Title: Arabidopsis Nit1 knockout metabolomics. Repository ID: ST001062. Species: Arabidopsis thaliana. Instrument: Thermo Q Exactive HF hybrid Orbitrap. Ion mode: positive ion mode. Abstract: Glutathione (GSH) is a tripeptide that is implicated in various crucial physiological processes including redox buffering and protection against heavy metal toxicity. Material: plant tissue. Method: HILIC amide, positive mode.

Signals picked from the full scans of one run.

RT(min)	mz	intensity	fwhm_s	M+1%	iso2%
2.79	178.0899	2.8e6	12	7	-
2.79	196.0641	2.7e6	88	-	-
2.79	387.2019	2.0e6	5	-	-
2.79	223.1332	1.8e6	14	13	-
2.79	129.1024	1.6e6	21	-	-
2.79	274.0925	1.5e6	5	14	-
2.79	139.9148	1.4e6	21	-	-
2.79	92.0370	1.2e6	5	-	-
2.79	192.0506	1.2e6	16	-	-
2.79	280.1032	1.0e6	11	12	-
2.79	161.0632	9.2e5	6	-	-
2.79	84.0445	9.0e5	8	-	-
2.79	245.0958	7.3e5	8	-	-
2.79	123.9409	7.0e5	10	-	-
2.79	282.1552	5.3e5	6	-	-
2.80	362.1451	2.3e6	5	14	-
2.80	156.1385	2.2e6	5	11	-
2.80	183.0655	1.8e6	6	11	-
2.80	270.0975	5.3e5	6	-	-
2.80	171.1493	5.2e5	11	-	-
2.81	111.0918	1.8e6	10	-	-
2.81	113.1075	1.2e6	2	-	-
2.81	145.0796	6.5e5	2	-	-
2.83	118.1228	3.2e6	3	7	-
2.84	114.1279	1.2e6	3	-	-
2.85	111.0918	2.7e6	3	6	-
2.86	371.1276	3.6e6	7	17	-
2.86	219.0592	5.6e5	5	-	-
2.87	401.1383	1.8e6	5	17	-
2.87	97.0762	1.6e6	6	7	9
2.87	260.0626	8.8e5	14	-	-
2.87	281.1599	1.7e6	7	11	-
2.87	398.1387	1.5e6	5	17	-
2.87	119.1068	1.5e6	7	-	-
2.87	74.0965	1.1e6	8	-	-
2.87	354.0680	8.8e5	7	-	-
2.88	298.1865	3.5e6	7	13	-
2.88	478.1438	3.0e6	9	27	-
2.88	88.0759	2.9e6	11	-	-
2.88	418.2077	2.4e6	8	19	-
2.88	322.0773	1.6e6	18	-	-
2.88	388.2004	7.4e5	4	21	-
2.88	351.1009	7.4e5	4	21	-
2.90	376.1970	2.5e6	7	-	-
2.90	189.0483	1.6e6	4	-	-
2.90	142.0977	1.1e6	2	-	-
2.90	310.1499	6.9e5	9	-	-
2.91	214.1021	6.2e5	8	-	-
2.91	77.0390	5.4e5	16	-	-
2.93	200.0920	6.1e5	5	-	-
2.94	118.0653	2.2e6	20	-	-
2.94	219.1129	1.4e6	3	-	-
2.95	347.0613	2.1e6	7	-	-
2.95	225.0863	2.1e6	4	-	-
2.95	192.0420	1.3e6	6	-	-
2.95	225.0929	1.3e6	6	-	-
2.95	410.1144	9.8e5	6	14	-
2.95	190.1078	7.8e5	4	-	-
2.95	790.2776	7.3e5	5	38	-
2.95	210.0525	5.2e5	6	-	-
2.96	130.0864	4.6e6	1	9	-
2.96	225.1384	7.1e5	5	-	-
2.98	366.2127	9.9e5	6	-	-
2.98	149.0235	5.5e5	5	-	-
2.99	147.0442	4.6e6	6	8	-
2.99	119.0493	2.5e6	6	-	-
2.99	598.2502	1.7e6	6	39	8
2.99	795.2326	1.7e6	6	42	8
2.99	380.1042	1.6e6	5	24	6
2.99	101.0368	8.9e5	6	-	-
2.99	137.0599	8.1e5	8	-	-
2.99	179.0705	8.1e5	6	-	-
2.99	224.0682	6.5e5	6	-	-
2.99	193.0497	6.3e5	6	-	-
2.99	85.0285	5.4e5	10	-	-
2.99	209.1540	5.3e5	8	-	-
2.99	811.2061	5.3e5	5	59	-
3.00	432.1869	4.4e6	6	23	3
3.00	91.0544	2.1e6	6	7	-
3.00	124.0871	2.0e6	23	-	-
3.00	568.2397	1.7e6	8	32	-
3.00	175.0756	1.5e6	9	-	-
3.00	180.0869	1.4e6	6	-	-
3.00	341.1388	1.0e6	8	36	-
3.00	97.0286	9.8e5	6	-	-
3.00	242.1028	8.9e5	5	-	-
3.00	235.0968	8.3e5	8	-	-
3.00	101.0389	5.8e5	5	-	-
3.00	338.1814	5.5e5	6	-	-
3.00	197.1173	5.5e5	7	-	-
3.00	143.0817	5.4e5	6	-	-
3.00	510.0628	5.2e5	5	-	-
3.00	88.0758	3.1e6	19	-	-
3.00	400.1067	2.6e6	5	20	-
3.00	417.1330	1.2e6	5	-	-
3.00	205.0864	6.2e5	4	-	-
3.00	342.2126	5.0e5	2	-	-
3.03	60.0810	1.2e6	2	-	-
3.03	77.0390	5.2e5	5	-	-
3.03	145.0796	3.4e6	3	-	-
